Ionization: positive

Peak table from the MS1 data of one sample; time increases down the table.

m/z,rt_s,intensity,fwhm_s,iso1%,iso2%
149.059,217,1.7e4,3,11,-
295.049,217,5.0e3,3,-,-
217.104,218,7.7e3,3,-,-
199.129,218,5.3e3,2,-,-
430.327,218,5.2e3,2,-,-
525.050,218,3.7e3,3,-,-
861.426,218,1.3e4,3,141,-
656.059,218,6.2e3,3,43,-
655.806,218,4.1e3,2,114,-
820.209,218,3.4e3,2,-,-
233.202,219,1.2e4,3,-,-
736.397,219,8.4e3,3,51,-
736.147,219,5.0e3,2,130,-
234.203,219,4.0e3,3,-,-
312.152,219,3.7e3,3,-,-
788.679,219,2.2e4,3,43,-
798.423,219,5.6e3,2,68,-
639.136,219,4.9e3,2,-,-
724.393,219,4.7e3,3,52,-
768.082,219,3.4e3,3,172,-
724.140,219,3.1e3,3,-,-
638.939,219,4.7e3,3,-,-
331.203,219,4.4e3,3,-,-
922.103,219,4.2e3,3,-,-
798.163,219,4.1e3,3,138,-
794.422,219,3.4e3,3,64,-
756.155,219,3.1e3,2,56,-
921.903,220,4.4e3,3,-,-
921.698,220,3.6e3,3,-,-
768.256,220,3.7e3,3,117,-
236.999,220,3.4e3,31,-,-
703.573,220,3.0e3,15,-,-
892.269,221,8.9e3,3,-,-
917.091,221,4.3e3,3,-,-
917.288,221,3.8e3,3,-,-
916.889,221,3.5e3,3,-,-
884.279,221,1.6e4,3,90,-
737.065,221,1.4e4,3,53,-
743.725,221,8.7e3,3,-,-
743.558,221,7.0e3,3,120,-
